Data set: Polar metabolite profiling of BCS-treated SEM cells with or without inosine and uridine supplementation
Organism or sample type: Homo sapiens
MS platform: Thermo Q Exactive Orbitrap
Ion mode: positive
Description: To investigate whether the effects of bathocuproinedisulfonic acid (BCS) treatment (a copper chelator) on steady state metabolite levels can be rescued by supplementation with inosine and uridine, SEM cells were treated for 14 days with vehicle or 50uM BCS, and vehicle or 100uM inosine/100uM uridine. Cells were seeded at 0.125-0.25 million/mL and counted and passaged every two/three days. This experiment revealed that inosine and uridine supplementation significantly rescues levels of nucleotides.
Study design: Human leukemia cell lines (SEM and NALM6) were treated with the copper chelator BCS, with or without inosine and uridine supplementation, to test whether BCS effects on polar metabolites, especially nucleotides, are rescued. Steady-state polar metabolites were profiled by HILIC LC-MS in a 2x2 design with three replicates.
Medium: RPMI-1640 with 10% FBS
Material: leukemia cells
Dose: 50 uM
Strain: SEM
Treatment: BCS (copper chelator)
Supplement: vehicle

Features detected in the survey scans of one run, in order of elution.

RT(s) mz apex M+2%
303 351.010 3.1e5 -
303 367.005 3.1e5 -
303 289.072 2.5e5 -
303 140.081 2.3e5 -
303 270.315 2.3e5 -
303 294.054 2.1e5 -
303 337.031 1.8e5 -
303 382.999 1.8e5 -
303 125.071 1.6e5 -
303 158.076 1.5e5 -
303 184.006 1.4e5 -
303 172.060 1.3e5 -
303 157.078 1.3e5 -
303 150.064 1.2e5 -
303 150.052 1.2e5 -
303 365.993 1.1e5 -
303 123.055 1.1e5 -
303 328.110 1.0e5 -
303 322.295 1.0e5 -
303 362.157 9.7e4 -
303 348.994 9.2e4 -
303 174.112 8.6e4 -
303 181.159 8.1e4 -
304 114.066 3.5e5 -
304 157.071 2.5e5 -
304 146.060 2.4e5 -
304 414.028 2.4e5 -
304 127.073 2.0e5 -
304 90.547 1.5e5 -
304 314.146 1.2e5 -
304 621.439 1.2e5 -
304 72.050 1.1e5 -
304 381.171 1.1e5 -
304 403.118 1.0e5 -
304 412.389 1.0e5 -
304 261.130 9.2e4 -
304 259.020 8.9e4 -
304 164.143 8.6e4 -
304 489.361 8.1e4 -
304 87.735 6.6e4 -
306 107.065 2.2e5 -
306 155.075 2.2e5 -
306 130.061 1.3e5 -
306 780.588 1.3e5 -
306 770.603 1.2e5 -
306 132.081 1.2e5 -
306 215.131 1.1e5 -
306 280.162 1.0e5 -
306 251.047 1.0e5 -
306 111.059 8.9e4 -
306 820.620 6.7e4 -
307 237.196 2.7e5 -
307 156.066 2.3e5 -
307 101.071 2.1e5 -
307 159.092 1.9e5 -
307 112.087 1.8e5 -
307 144.081 1.3e5 -
307 319.020 1.1e5 -
307 766.572 1.1e5 -
307 131.081 1.0e5 -
307 447.347 9.3e4 -
307 166.053 8.7e4 -
308 137.045 5.3e5 -
308 108.044 1.3e5 -
308 350.326 1.2e5 -
308 681.482 1.1e5 -
308 424.363 1.0e5 -
308 730.537 1.0e5 -
308 310.310 8.6e4 -
309 118.065 2.1e5 -
309 120.102 1.8e5 -
309 245.194 1.7e5 -
309 198.104 1.5e5 -
309 283.078 1.4e5 -
309 175.148 1.3e5 -
309 87.399 1.2e5 -
309 815.465 1.2e5 -
309 791.624 1.1e5 -
309 150.052 1.1e5 -
309 84.620 1.0e5 -
309 256.227 9.6e4 -
309 240.152 9.2e4 -
309 778.572 8.6e4 -
309 721.592 8.1e4 -
309 336.311 7.1e4 -
310 140.044 5.0e5 -
310 380.984 1.8e5 -
310 204.134 1.3e5 -
310 577.413 1.3e5 -
310 502.244 1.2e5 -
310 830.906 9.5e4 -
310 282.116 7.6e4 -
311 413.994 8.2e5 -
311 203.103 8.1e5 -
311 201.087 1.6e5 -
311 350.002 1.1e5 -
311 468.389 1.1e5 -
311 773.623 9.6e4 -
311 368.315 9.3e4 -
311 170.081 9.3e4 -
